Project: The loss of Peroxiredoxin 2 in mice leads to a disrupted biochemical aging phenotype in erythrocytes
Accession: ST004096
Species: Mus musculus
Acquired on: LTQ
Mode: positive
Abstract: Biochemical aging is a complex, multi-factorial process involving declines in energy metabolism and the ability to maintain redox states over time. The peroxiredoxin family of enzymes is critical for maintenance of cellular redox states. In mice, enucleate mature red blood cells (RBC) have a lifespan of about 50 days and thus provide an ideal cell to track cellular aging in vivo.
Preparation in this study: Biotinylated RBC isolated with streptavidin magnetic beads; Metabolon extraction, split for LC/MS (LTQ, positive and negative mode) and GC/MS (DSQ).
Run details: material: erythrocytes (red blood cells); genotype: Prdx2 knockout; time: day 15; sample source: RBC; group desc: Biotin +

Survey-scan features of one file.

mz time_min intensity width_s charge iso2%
230.1 6.35 2.0e4 10 - -
261.2 6.35 1.6e4 10 - -
341.0 6.35 1.3e4 3 - -
186.1 6.35 5.6e4 31 - -
217.1 6.35 4.3e4 35 - -
162.1 6.35 2.4e4 22 - -
340.1 6.35 2.2e4 9 - -
286.1 6.35 2.0e4 13 - -
233.2 6.35 2.0e4 17 - -
265.2 6.35 1.5e4 16 - -
238.1 6.35 1.4e4 12 - -
371.4 6.35 1.3e4 4 - -
428.1 6.35 9.7e3 6 - -
361.1 6.35 9.6e3 4 - -
432.5 6.35 8.3e3 2 - -
351.3 6.35 7.1e3 1 - -
184.1 6.36 6.0e4 17 - -
114.2 6.36 3.6e4 42 - -
141.2 6.36 3.1e4 6 - -
368.5 6.36 2.6e4 10 - -
190.1 6.36 2.4e4 15 - -
242.1 6.36 2.3e4 9 - -
104.2 6.36 2.0e4 32 - -
418.2 6.36 1.9e4 2 - -
160.2 6.36 1.8e4 18 - -
415.4 6.36 1.3e4 6 - -
380.9 6.36 7.9e3 3 - -
212.1 6.37 4.1e4 22 - -
134.2 6.37 2.6e4 17 - -
269.2 6.37 2.5e4 25 - -
329.2 6.37 2.4e4 3 - -
254.1 6.37 1.9e4 11 - -
372.4 6.37 1.7e4 6 - -
132.2 6.37 1.5e4 7 - -
118.2 6.37 1.5e4 32 - -
449.3 6.37 7.7e3 4 - -
137.1 6.37 3.8e4 23 - -
245.1 6.37 3.1e4 17 - -
188.1 6.37 2.7e4 20 - -
222.0 6.37 2.3e4 18 - -
287.1 6.37 2.2e4 11 - -
526.2 6.37 2.0e4 13 - -
116.2 6.37 2.0e4 14 - -
468.9 6.37 1.2e4 7 - -
332.0 6.37 1.1e4 7 - -
435.2 6.37 6.8e3 4 - -
295.0 6.38 2.9e4 13 - -
146.2 6.38 2.5e4 17 - -
231.1 6.38 2.4e4 10 - -
285.1 6.38 2.2e4 15 - -
138.2 6.38 2.1e4 30 - -
322.7 6.38 1.9e4 5 - -
142.2 6.38 1.3e4 15 - -
424.9 6.38 1.2e4 3 - -
350.0 6.38 1.0e4 2 - -
443.8 6.38 7.8e3 3 - -
278.2 6.39 4.8e4 10 - -
123.1 6.39 4.3e4 20 - -
211.0 6.39 3.2e4 31 - -
193.2 6.39 3.1e4 23 - -
243.1 6.39 2.6e4 9 - -
412.0 6.39 2.5e4 4 - -
412.6 6.39 2.2e4 5 - -
159.1 6.39 2.1e4 27 - -
314.1 6.39 1.9e4 10 - -
158.2 6.39 1.6e4 28 - -
400.3 6.39 1.5e4 12 - -
315.1 6.39 1.5e4 8 - -
140.2 6.39 1.3e4 14 - -
431.3 6.39 1.2e4 3 - -
361.6 6.39 9.6e3 2 - -
441.1 6.39 7.8e3 3 - -
183.1 6.39 4.8e4 26 - -
131.2 6.39 3.1e4 21 - -
309.0 6.39 2.8e4 5 - -
257.1 6.39 2.4e4 18 - -
214.1 6.39 2.3e4 22 - -
227.1 6.39 2.2e4 18 - -
216.1 6.39 1.9e4 19 - -
154.2 6.39 1.5e4 22 - -
250.0 6.39 1.3e4 13 - -
360.2 6.39 9.7e3 5 - -
465.9 6.39 6.8e3 2 - -
178.1 6.40 4.0e4 42 - -
370.3 6.40 2.5e4 14 - -
317.5 6.40 1.6e4 4 - -
376.4 6.41 1.5e4 9 - -
393.3 6.41 1.4e4 4 - -
433.5 6.41 8.9e3 5 - -
170.1 6.41 4.2e4 21 - -
298.1 6.41 2.6e4 26 - -
115.2 6.41 1.6e4 33 - -
144.2 6.41 1.4e4 24 - -
341.4 6.41 1.3e4 6 - -
388.2 6.41 1.2e4 10 - -
433.9 6.41 8.4e3 2 - -
524.2 6.41 7.5e3 3 - -
423.5 6.42 6.6e3 2 - -
411.3 6.43 6.0e4 4 - -
215.1 6.43 2.4e4 21 - -
145.1 6.43 2.3e4 33 - -
363.7 6.43 1.4e4 6 - -
606.8 6.43 1.0e4 4 - -
299.1 6.43 2.9e4 15 - -
122.2 6.43 1.1e4 18 - -
405.0 6.43 7.6e3 3 - -
434.9 6.43 6.6e3 3 - -
241.1 6.44 1.9e4 21 - -
259.0 6.44 1.1e4 2 - -
432.8 6.44 9.9e3 3 - -
527.2 6.44 8.7e3 10 - -
381.3 6.45 7.8e3 6 - -
108.2 6.45 6.6e3 3 - -
320.7 6.45 8.9e3 3 - -
411.7 6.46 3.5e4 7 1 -
126.2 6.46 1.1e4 18 - -
366.4 6.46 1.0e4 7 - -
319.4 6.46 7.9e3 5 - -
358.1 6.46 7.0e3 3 - -
433.4 6.46 6.3e3 2 - -
540.2 6.47 9.8e3 3 - -
375.4 6.47 3.0e4 18 - -
127.2 6.47 2.9e4 24 - -
403.4 6.47 1.1e4 7 - -
496.8 6.47 7.4e3 3 - -
291.4 6.47 7.1e3 2 - -
148.2 6.48 4.4e4 25 - -
259.9 6.48 3.2e4 17 - -
301.0 6.48 9.7e3 9 - -
322.3 6.48 9.5e3 8 - -
364.0 6.48 8.9e3 4 - -
428.9 6.48 6.2e3 3 - -
806.3 6.49 8.2e3 10 - -
363.0 6.49 7.3e3 5 - -
345.5 6.49 6.0e3 5 - -
259.2 6.50 1.5e4 12 - -
419.7 6.50 8.0e3 4 - -
332.2 6.50 6.7e3 6 - -
805.1 6.51 1.7e4 9 - -
390.3 6.51 9.4e3 2 - -
413.0 6.51 7.3e3 5 - -
336.4 6.52 2.8e4 3 - -
411.1 6.52 2.8e4 7 - -
143.2 6.52 2.7e4 27 - -
111.2 6.52 6.5e3 32 - -
405.4 6.53 6.3e3 3 - -
805.9 6.55 9.9e3 3 1 -
117.1 6.56 1.5e4 36 - -
113.2 6.56 1.2e4 28 - -
120.2 6.56 1.1e4 16 - -
356.3 6.56 7.7e3 2 - -
156.2 6.56 1.5e4 12 - -
419.0 6.56 1.4e4 3 - -
291.2 6.56 6.9e3 5 - -
374.3 6.57 8.0e3 2 - -
310.4 6.58 7.3e3 2 - -
418.1 6.58 6.2e3 3 - -
482.8 6.58 1.2e4 23 - -
346.0 6.58 6.3e3 4 - -
606.9 6.59 6.2e3 7 1 -
360.0 6.60 6.4e3 2 - -
336.1 6.61 8.7e3 7 - -
274.0 6.62 7.2e3 7 - -
312.0 6.64 8.0e3 14 - -
419.1 6.65 7.9e3 8 - -
805.7 6.68 8.0e3 6 - -
329.2 6.71 7.9e3 11 - -
254.1 6.79 6.0e3 12 - -
312.3 6.90 6.8e3 4 - -
394.5 6.98 4.5e4 8 - -
394.4 7.31 3.8e4 14 - -
129.1 7.37 6.1e4 2 - -
131.1 7.37 6.0e4 2 - -
149.1 7.37 5.4e4 2 - -
103.2 7.37 4.7e4 2 - -
104.2 7.37 4.0e4 2 - -
130.2 7.37 4.0e4 2 - -
145.1 7.37 3.9e4 2 - -
115.1 7.37 3.5e4 2 - -
146.1 7.37 3.0e4 2 - -
127.2 7.37 2.9e4 2 - -
120.1 7.37 2.2e4 2 - -
132.1 7.37 2.2e4 2 - -
138.2 7.37 2.0e4 2 - -
128.2 7.37 1.9e4 2 - -
113.2 7.37 1.9e4 2 - -
106.2 7.37 1.8e4 2 - -
141.1 7.37 1.8e4 2 - -
118.1 7.37 1.7e4 2 - -
116.1 7.37 1.5e4 2 - -
161.1 7.37 1.5e4 2 - -
144.1 7.37 1.3e4 4 - -
122.2 7.37 1.2e4 2 - -
111.2 7.37 8.7e3 2 - -
112.3 7.37 8.6e3 2 - -
286.2 7.37 7.8e3 4 - -
126.2 7.37 7.1e3 2 - -
110.2 7.37 6.6e3 2 - -
304.0 7.37 6.0e3 11 - -
329.2 7.37 6.0e3 8 - -
